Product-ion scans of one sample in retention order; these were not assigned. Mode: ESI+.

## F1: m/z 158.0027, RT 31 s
m/z,norm. int.
78.9976,19.76
97.0080,57.57
98.0969,2.43
102.0223,5.42
106.9923,86.23
125.0027,100.00
130.0080,2.25
130.0170,9.32
158.0029,2.51

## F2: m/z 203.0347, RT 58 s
m/z,norm. int.
86.0605,2.02
86.0969,100.00
88.0399,2.02
111.0446,2.47
139.0366,11.32
144.0655,2.78
171.0635,2.93
203.0348,13.01

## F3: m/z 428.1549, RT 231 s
m/z,norm. int.
184.0731,59.62
329.1387,65.43
347.1122,75.49
347.1495,59.81
365.1230,61.04
375.1063,64.84
375.1450,88.92
393.1172,100.00
393.1562,82.81
411.1194,56.01

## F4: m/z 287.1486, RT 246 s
m/z,norm. int.
81.0705,38.48
107.0495,35.11
111.0443,27.59
113.0600,49.34
125.0599,98.24
153.0546,100.00
169.0860,97.07
211.0965,37.89
269.1383,56.40
287.1455,75.88

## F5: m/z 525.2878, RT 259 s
m/z,norm. int.
93.0703,6.71
95.0495,9.53
133.1013,5.72
145.1015,6.32
203.0705,6.24
213.0897,5.87
397.1638,5.67
489.1729,5.91
490.1772,12.63
525.2923,100.00

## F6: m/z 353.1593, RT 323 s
m/z,norm. int.
159.1170,35.64
173.0963,39.72
229.1221,36.67
243.1384,38.21
271.1329,47.97
289.1435,66.60
307.1541,41.16
317.1385,65.14
335.1489,81.01
353.1573,100.00

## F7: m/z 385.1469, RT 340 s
m/z,norm. int.
81.0705,16.49
93.0704,13.68
95.0861,15.14
107.0860,15.12
135.0804,14.15
332.1576,20.53
350.1300,13.62
350.1678,27.32
368.1792,17.55
385.1499,100.00

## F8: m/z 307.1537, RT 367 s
m/z,norm. int.
109.0653,10.80
119.0857,10.26
123.0807,9.79
201.1274,11.12
243.1388,12.41
261.1487,15.44
271.1673,10.97
289.1437,18.90
289.1796,14.95
307.1522,100.00

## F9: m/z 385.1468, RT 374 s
m/z,norm. int.
117.0912,14.11
118.0946,6.55
268.9782,20.50
283.0301,6.27
285.0095,46.02
324.0929,13.72
350.1087,100.00
367.1342,7.23
368.1192,48.66
385.1437,58.84

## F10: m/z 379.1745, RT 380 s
m/z,norm. int.
107.0860,13.15
255.1368,10.49
297.1485,11.55
315.1591,19.58
343.1538,16.88
344.1552,11.47
361.1606,18.65
361.2067,10.74
362.1640,13.40
379.1727,100.00

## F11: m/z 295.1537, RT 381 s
m/z,norm. int.
95.0859,40.06
107.0858,49.51
120.0812,50.73
127.0391,43.24
145.1013,41.58
217.1223,49.93
231.1378,57.37
249.1478,45.19
277.1444,64.26
295.1540,100.00

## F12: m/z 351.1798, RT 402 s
m/z,norm. int.
107.0857,28.74
109.1017,26.07
119.0857,30.59
121.1015,27.10
287.1640,30.10
315.1587,28.25
315.1954,24.73
333.1692,39.23
333.2062,29.35
351.1776,100.00

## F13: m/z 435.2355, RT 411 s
m/z,norm. int.
95.0860,14.65
109.1014,12.00
133.1015,14.20
135.0805,14.70
145.1009,13.84
171.1172,12.08
185.0963,14.56
417.1877,12.35
418.9939,16.26
435.2412,100.00

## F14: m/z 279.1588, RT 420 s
m/z,norm. int.
95.0861,12.17
107.0859,23.38
121.0287,16.71
125.0963,13.82
173.1324,13.18
191.1413,14.72
219.1372,12.57
233.1534,14.49
261.1482,41.31
279.1571,100.00

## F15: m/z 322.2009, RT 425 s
m/z,norm. int.
121.0650,17.09
124.0759,9.44
176.0704,15.93
189.1480,6.84
287.1282,7.04
287.1641,15.30
304.1915,34.25
305.1378,9.21
305.1745,11.65
322.2043,100.00

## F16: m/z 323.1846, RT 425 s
m/z,norm. int.
99.0444,27.15
107.0858,21.74
109.1013,27.93
119.0855,16.82
151.0754,16.65
159.1166,17.02
259.1689,15.62
287.1626,22.55
305.1729,30.96
323.1816,100.00

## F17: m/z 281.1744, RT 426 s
m/z,norm. int.
109.1014,51.61
119.0857,50.73
121.1013,47.34
123.0806,61.47
151.0753,95.75
193.0856,51.37
245.1537,48.32
249.1482,53.91
263.1644,100.00
281.1730,72.36

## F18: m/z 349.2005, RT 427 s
m/z,norm. int.
81.0705,16.82
95.0860,18.75
107.0858,18.74
119.0857,17.99
123.0804,19.29
285.1852,18.09
313.1797,21.89
331.1533,19.25
331.1901,33.67
349.1991,100.00

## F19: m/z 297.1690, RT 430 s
m/z,norm. int.
95.0860,24.61
107.0857,24.84
109.0652,30.64
121.1014,25.02
165.1277,25.05
233.1534,49.39
251.1629,35.47
261.1479,65.14
279.1590,53.76
297.1662,100.00

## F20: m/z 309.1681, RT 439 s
m/z,norm. int.
95.0860,11.80
107.0858,12.72
123.0805,19.45
151.0752,12.95
231.1014,13.12
245.1533,17.00
273.1836,13.44
291.1593,19.29
291.1951,20.68
309.1675,100.00

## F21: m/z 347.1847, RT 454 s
m/z,norm. int.
93.0704,9.25
95.0861,9.79
107.0857,12.27
119.0854,9.18
123.0807,9.81
151.0389,17.75
283.1692,10.24
301.1801,11.05
329.1741,19.98
347.1832,100.00

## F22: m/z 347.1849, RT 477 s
m/z,norm. int.
81.0703,7.89
107.0858,7.17
145.0647,100.00
145.1015,6.74
147.0802,10.63
157.0651,7.39
227.1432,19.42
301.1795,7.53
329.1740,15.60
347.1832,60.11

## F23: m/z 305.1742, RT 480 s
m/z,norm. int.
81.0705,12.33
95.0858,12.99
107.0859,15.66
121.1013,14.18
151.0755,17.91
157.1008,12.28
247.1327,12.35
269.1536,12.61
287.1636,30.59
305.1729,100.00

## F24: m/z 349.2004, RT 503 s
m/z,norm. int.
81.0704,12.73
95.0859,18.04
105.0702,13.72
107.0860,17.26
109.1017,15.88
119.0856,15.72
123.0807,13.46
313.1799,19.27
331.1894,25.49
349.1988,100.00

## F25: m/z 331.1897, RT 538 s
m/z,norm. int.
93.0701,12.59
95.0861,17.27
107.0859,20.54
109.1012,16.88
123.0446,18.30
123.0804,13.72
145.1014,12.13
285.1846,12.15
313.1791,21.11
331.1885,100.00

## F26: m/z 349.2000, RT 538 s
m/z,norm. int.
91.0546,11.90
95.0859,12.45
107.0859,12.59
109.1016,10.38
119.0859,10.24
149.0966,8.53
159.1171,9.09
313.1805,10.21
331.1900,19.42
349.1989,100.00

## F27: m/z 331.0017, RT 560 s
m/z,norm. int.
95.0859,2.78
98.9846,100.00
100.9889,2.33
107.0859,2.89
109.1015,2.74
119.0859,2.15
174.9920,4.55
176.9890,8.20
313.1799,3.78

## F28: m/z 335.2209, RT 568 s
m/z,norm. int.
81.0704,12.32
95.0859,18.76
107.0859,15.01
109.1015,19.03
121.1014,12.93
133.1010,13.89
147.1168,12.05
299.1996,12.52
317.2096,14.99
335.2185,100.00

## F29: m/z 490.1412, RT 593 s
m/z,norm. int.
91.0582,5.21
226.0385,5.00
250.0744,42.21
282.0478,3.83
284.0253,10.85
308.0624,5.67
324.0931,100.00
344.9769,7.76
398.1127,6.35
490.1449,6.03

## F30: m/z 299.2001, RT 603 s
m/z,norm. int.
155.0855,35.30
195.1171,33.18
197.1325,90.77
215.1430,100.00
239.1791,89.94
255.1743,37.45
257.1901,43.16
271.2054,32.96
281.1902,32.91
299.1974,81.35

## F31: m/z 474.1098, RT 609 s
m/z,norm. int.
91.0579,47.78
93.0370,2.33
95.0859,2.28
115.0756,2.23
326.9660,3.56
344.9762,100.00
399.0066,2.84
415.0363,78.71
433.0470,7.08
474.1100,38.67

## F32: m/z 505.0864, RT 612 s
m/z,norm. int.
91.0579,36.60
107.0857,2.87
149.0449,20.19
167.0554,28.74
299.0611,7.76
344.9771,3.94
400.9842,14.93
402.9647,15.19
418.9952,100.00
489.0537,2.81

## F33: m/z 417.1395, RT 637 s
m/z,norm. int.
266.9991,2.64
281.0508,10.80
283.0303,12.02
299.0616,100.00

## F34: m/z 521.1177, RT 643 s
m/z,norm. int.
105.0707,3.54
167.0553,2.61
223.0635,73.14
225.0429,79.25
227.0222,25.05
281.0504,14.39
283.0297,7.09
299.0615,100.00
385.1792,5.82
418.9942,2.48

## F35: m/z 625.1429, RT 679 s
m/z,norm. int.
91.0579,26.51
161.0960,84.18
167.0554,13.26
203.1066,38.62
233.1537,25.27
249.1846,16.20
291.1950,21.62
400.9833,14.40
418.9951,100.00
489.0549,18.31

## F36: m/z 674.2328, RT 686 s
m/z,norm. int.
91.0578,11.59
149.0447,11.46
167.0553,19.18
239.0947,6.44
281.0506,12.70
299.0616,100.00
344.9762,14.44
359.0270,8.61
415.0362,13.12
503.1073,6.43

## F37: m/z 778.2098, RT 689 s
m/z,norm. int.
91.0578,54.15
223.0635,68.16
225.0428,56.54
268.9782,16.19
285.0094,48.12
299.0613,84.23
355.0697,100.00
359.0286,44.43
371.1008,21.77
429.0882,30.18

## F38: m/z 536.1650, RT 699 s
m/z,norm. int.
91.0578,15.38
149.0447,23.08
167.0552,29.71
239.0946,8.26
281.0506,15.71
283.0301,9.03
299.0614,100.00
344.9760,17.40
359.0279,8.01
415.0363,10.68

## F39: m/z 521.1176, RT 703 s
m/z,norm. int.
91.0578,6.47
149.0446,6.88
167.0549,9.00
223.0634,66.89
225.0427,57.08
227.0219,13.70
281.0506,15.58
283.0303,7.99
299.0614,100.00
418.9932,6.02

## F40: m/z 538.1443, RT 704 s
m/z,norm. int.
91.0578,7.24
149.0451,10.39
167.0551,12.76
223.0634,71.48
225.0428,35.64
227.0219,8.65
281.0500,12.37
299.0614,100.00
301.0597,10.83
418.9962,4.84

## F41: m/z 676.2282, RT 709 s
m/z,norm. int.
91.0579,30.15
173.0428,33.47
197.0793,18.65
223.0636,24.27
225.0428,58.69
227.0217,14.04
285.0095,26.81
299.0616,100.00
355.0696,39.94
359.0276,14.38

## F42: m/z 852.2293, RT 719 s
m/z,norm. int.
91.0578,56.74
149.0452,15.37
167.0551,19.48
223.0636,38.70
225.0424,38.23
285.0091,54.05
299.0617,79.88
355.0695,100.00
359.0283,48.24
429.0883,18.29

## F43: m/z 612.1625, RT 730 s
m/z,norm. int.
91.0577,8.54
223.0634,21.88
225.0427,26.22
227.0226,4.68
281.0504,13.24
283.0309,8.01
285.0082,8.80
297.0819,6.54
299.0615,100.00
355.0699,32.86

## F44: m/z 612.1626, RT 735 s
m/z,norm. int.
91.0578,16.98
223.0637,31.20
225.0428,33.62
227.0219,9.92
281.0518,18.23
283.0310,10.38
285.0103,12.67
297.0832,9.55
299.0615,100.00
355.0696,49.54

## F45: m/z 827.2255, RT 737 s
m/z,norm. int.
91.0579,16.56
167.0552,6.97
227.0396,7.10
361.0281,12.13
362.0266,10.79
363.0259,7.39
431.0899,5.64
432.0868,9.66
433.0875,6.11
827.2259,100.00

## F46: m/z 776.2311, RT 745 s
m/z,norm. int.
91.0579,51.51
167.0553,20.35
223.0635,30.44
225.0428,22.57
285.0094,57.03
299.0615,82.52
355.0697,100.00
359.0282,58.94
371.1009,24.67
429.0885,21.47

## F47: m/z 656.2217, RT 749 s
m/z,norm. int.
91.0578,13.29
149.0449,15.60
167.0553,22.95
239.0947,7.23
281.0506,15.70
299.0616,100.00
344.9760,17.38
359.0266,8.55
415.0363,13.68
503.1073,6.71

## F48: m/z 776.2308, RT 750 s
m/z,norm. int.
91.0578,65.97
167.0555,27.05
223.0631,26.42
225.0428,23.05
285.0092,61.38
299.0620,92.63
355.0701,100.00
359.0280,76.46
371.1021,26.56
429.0884,20.25

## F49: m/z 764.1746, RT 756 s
m/z,norm. int.
91.0578,99.71
223.0632,39.16
225.0427,43.33
285.0092,45.78
299.0615,100.00
344.9760,48.00
355.0693,61.38
359.0284,31.81
415.0368,39.09
418.9955,37.52

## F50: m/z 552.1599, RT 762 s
m/z,norm. int.
91.0578,7.95
149.0447,9.99
167.0553,17.70
239.0951,5.65
281.0507,13.26
299.0615,100.00
344.9766,9.66
359.0283,6.26
415.0361,8.95
503.1074,12.23

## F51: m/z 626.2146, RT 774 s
m/z,norm. int.
91.0578,59.23
223.0635,47.66
225.0429,33.67
268.9778,16.75
285.0094,56.69
299.0613,68.51
355.0698,100.00
359.0278,43.46
371.1003,27.15
373.0796,12.00

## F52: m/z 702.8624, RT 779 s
m/z,norm. int.
90.9771,36.25
158.9640,44.34
226.9514,100.00
294.9396,3.94
362.9258,13.21
377.2656,2.09
430.9119,2.93

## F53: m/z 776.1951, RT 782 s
m/z,norm. int.
91.0578,100.00
149.0448,41.38
167.0553,60.50
237.0791,66.94
299.0618,85.21
344.9766,44.41
355.0696,52.25
359.0278,39.62
415.0371,36.67
418.9950,89.16

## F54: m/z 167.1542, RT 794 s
m/z,norm. int.
84.9601,100.00
102.9705,26.68
120.9809,14.81
125.9862,4.10
143.9967,6.26
167.1541,6.25

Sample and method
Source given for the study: environmental samples
Instrument: Q Exactive
Material: seawater dissolved organic matter
Depth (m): 10
Setting: nearshore
Extract: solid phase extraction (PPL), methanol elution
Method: C18 reverse phase, Q Exactive
Study: DOM samples from Aruba 2019
Tags: dissolved organic matter
Accession: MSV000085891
